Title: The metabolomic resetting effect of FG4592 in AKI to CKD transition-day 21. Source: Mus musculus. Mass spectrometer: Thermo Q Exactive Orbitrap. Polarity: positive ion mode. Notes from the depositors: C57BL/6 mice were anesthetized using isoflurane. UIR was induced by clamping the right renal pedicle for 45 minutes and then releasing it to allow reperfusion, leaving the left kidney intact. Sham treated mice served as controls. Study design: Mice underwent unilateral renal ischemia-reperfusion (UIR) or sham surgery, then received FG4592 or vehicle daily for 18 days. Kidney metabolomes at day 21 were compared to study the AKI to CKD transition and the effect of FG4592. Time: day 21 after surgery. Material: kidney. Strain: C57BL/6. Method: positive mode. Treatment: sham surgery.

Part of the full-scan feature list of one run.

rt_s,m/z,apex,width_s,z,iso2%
725,143.1,3.5e5,12,-,-
725,237.2,2.3e5,12,-,-
725,313.3,2.0e5,18,-,-
725,300.2,1.8e5,12,-,-
727,190.0,3.4e6,202,-,-
727,136.1,1.2e6,14,1,-
727,140.1,1.1e6,17,-,-
727,128.1,9.0e5,6,-,-
727,194.1,5.7e5,12,1,15
727,300.3,5.2e5,6,-,-
727,132.1,4.2e5,10,-,-
727,353.2,2.8e5,9,-,-
727,299.1,2.3e5,58,-,-
727,125.1,2.0e5,17,-,-
727,186.2,1.9e5,8,-,-
728,112.0,3.1e6,11,-,-
728,132.1,2.9e6,6,1,-
728,116.1,2.2e6,23,-,-
728,137.0,2.1e6,33,-,-
728,339.2,2.0e6,12,-,-
728,183.0,1.6e6,27,-,-
728,101.1,1.3e6,26,-,-
728,151.1,6.2e5,17,-,-
728,697.3,3.3e5,5,-,-
728,181.1,2.7e5,6,-,-
728,139.1,2.6e5,35,-,-
728,152.1,2.2e5,6,-,-
728,180.1,2.0e5,33,-,-
730,318.3,2.9e6,6,-,-
730,406.4,5.2e5,6,-,-
730,466.3,4.3e5,8,-,-
730,90.5,3.7e5,6,-,-
730,224.1,3.4e5,9,-,-
730,317.3,3.1e5,11,-,-
730,156.0,3.0e5,86,-,-
730,133.1,2.2e5,9,-,-
731,284.3,1.6e6,31,-,-
731,128.1,7.9e5,8,-,-
731,88.1,5.9e5,18,-,-
731,480.3,5.6e5,74,1,-
731,351.2,4.7e5,6,-,-
731,130.2,2.8e5,6,-,-
731,439.3,2.3e5,69,-,-
733,140.1,1.3e6,8,-,-
733,104.1,6.6e5,6,-,-
733,98.1,3.1e5,38,-,-
733,174.2,2.4e5,17,-,-
733,170.1,2.0e5,134,-,-
733,814.7,1.9e5,18,-,-
734,132.1,2.8e6,8,-,-
734,288.3,2.4e6,5,-,-
734,467.3,1.0e6,6,-,-
734,123.1,8.2e5,15,-,-
734,141.1,6.3e5,15,-,-
734,150.1,5.1e5,8,1,-
734,128.1,3.8e5,8,-,-
734,509.4,2.9e5,23,-,-
734,237.2,2.7e5,6,-,-
734,520.3,2.2e5,35,-,-
736,448.3,1.2e6,6,-,-
736,109.0,6.1e5,136,-,-
736,199.1,4.1e5,9,-,-
736,160.1,2.8e5,17,-,-
737,205.1,2.4e6,33,-,-
737,132.1,2.3e6,8,-,-
737,159.0,1.3e6,42,-,-
737,142.0,1.1e6,47,-,-
737,297.3,4.8e5,12,-,-
737,116.0,4.7e5,47,-,-
737,153.0,4.3e5,167,-,-
737,214.0,3.1e5,178,-,-
737,337.2,2.5e5,15,-,-
737,117.1,2.5e5,29,-,-
737,180.1,2.0e5,9,-,-
739,185.0,1.1e6,38,-,-
739,257.3,5.8e5,7,-,-
739,141.1,5.6e5,6,-,-
739,357.3,4.9e5,6,-,-
739,121.1,4.8e5,13,-,-
739,121.0,4.5e5,193,-,-
739,599.5,4.3e5,9,-,-
739,224.0,3.6e5,71,-,-
739,131.1,3.5e5,6,-,-
739,482.4,3.2e5,30,-,-
739,356.3,1.9e5,11,-,-
739,110.5,1.8e5,27,-,-
740,136.1,1.2e6,10,-,-
740,441.3,6.9e5,4,-,-
740,423.3,5.3e5,4,-,-
740,470.3,4.3e5,15,-,-
740,173.1,2.1e5,12,-,-
742,428.3,3.2e6,7,-,-
742,186.2,1.1e6,6,-,-
742,128.1,9.2e5,7,-,-
742,110.5,9.0e5,68,-,-
742,199.2,8.0e5,31,-,-
742,338.2,5.9e5,6,-,-
742,151.1,5.2e5,11,-,-
742,193.0,4.3e5,22,-,-
742,109.5,4.1e5,47,-,-
742,150.1,3.8e5,11,-,-
742,121.0,3.8e5,26,-,-
742,119.1,3.0e5,47,-,-
742,139.1,2.5e5,18,-,-
742,148.1,1.9e5,9,-,-
743,116.1,2.1e6,10,-,-
743,508.4,1.1e6,35,1,-
743,472.3,1.1e6,6,1,-
743,111.1,8.3e5,6,-,-
743,129.1,6.7e5,10,-,-
743,183.0,6.6e5,7,-,-
743,112.5,4.8e5,6,-,-
743,226.0,4.4e5,7,-,-
743,140.1,4.1e5,15,-,-
743,194.1,3.4e5,10,-,-
743,98.1,2.8e5,10,-,-
743,281.2,2.4e5,47,-,-
743,99.1,1.9e5,28,-,-
745,332.3,2.1e6,6,-,-
745,158.1,5.7e5,77,-,-
745,228.2,4.7e5,7,-,-
745,570.3,3.8e5,16,1,-
745,186.1,3.1e5,12,-,-
745,538.4,3.0e5,6,-,-
745,162.1,2.5e5,19,-,-
745,169.1,2.2e5,21,-,-
746,318.3,2.9e6,9,1,-
746,313.2,2.4e6,6,1,-
746,205.1,1.9e6,10,1,-
746,111.0,1.6e6,6,1,-
746,219.2,1.3e6,6,1,-
746,277.2,7.1e5,7,-,-
746,224.1,6.4e5,7,1,-
746,188.1,6.1e5,6,-,-
746,485.3,5.0e5,7,-,-
746,482.4,4.9e5,6,1,-
746,520.3,3.6e5,21,1,-
746,240.2,3.3e5,7,-,-
746,195.1,2.6e5,9,-,-
746,170.1,2.4e5,36,-,-
746,779.5,2.1e5,9,-,-
748,526.2,3.2e6,6,1,-
748,487.3,2.5e6,6,1,-
748,345.2,2.1e6,6,1,-
748,309.1,1.7e6,6,-,-
748,524.4,1.7e6,33,1,-
748,323.1,1.4e6,6,-,-
748,809.4,1.1e6,6,1,-
748,114.1,1.1e6,33,-,-
748,127.0,1.1e6,33,-,-
748,273.1,1.1e6,6,-,-
748,128.1,9.9e5,12,-,-
748,255.1,9.6e5,6,-,-
748,350.1,9.3e5,6,-,-
748,129.1,6.6e5,9,-,-
748,131.1,6.4e5,56,-,-
748,237.1,5.5e5,7,-,-
748,485.2,4.7e5,4,-,-
748,181.1,4.5e5,9,-,-
748,449.2,4.4e5,6,-,-
748,338.3,4.3e5,13,-,-
748,187.1,3.8e5,34,-,-
748,507.2,3.3e5,6,-,-
748,502.2,3.2e5,9,-,-
748,520.3,2.9e5,12,1,-
748,728.4,2.8e5,6,-,-
748,269.1,2.8e5,7,-,-
748,277.1,2.1e5,10,-,-
748,204.1,2.1e5,6,-,-
749,302.3,2.2e6,7,-,-
749,111.0,1.6e6,6,1,-
749,236.2,1.4e6,6,-,-
749,156.1,1.3e6,27,-,-
749,317.3,6.1e5,19,-,-
749,150.1,5.5e5,19,-,-
749,300.3,3.0e5,10,-,-
751,132.1,2.3e6,9,-,-
751,136.1,1.4e6,7,-,-
751,200.2,9.9e5,4,-,-
751,123.1,9.3e5,19,-,-
751,391.3,9.0e5,397,-,-
751,343.3,8.4e5,9,-,-
751,308.2,3.6e5,7,-,-
751,128.1,3.0e5,22,-,-
751,174.1,2.4e5,9,-,-
751,161.1,2.2e5,27,-,-
752,137.0,1.7e6,7,-,-
752,111.1,8.5e5,12,-,-
752,200.2,6.4e5,12,-,-
752,193.0,4.6e5,86,-,-
752,106.1,3.3e5,9,-,-
752,568.3,2.2e5,21,-,-
752,153.1,1.8e5,10,-,-
754,171.1,1.9e6,15,-,-
754,181.0,1.6e6,9,1,-
754,200.2,6.7e5,9,-,-
754,135.1,6.5e5,5,-,-
754,260.2,4.9e5,12,-,-
754,140.1,4.7e5,6,-,-
754,583.3,4.7e5,37,-,-
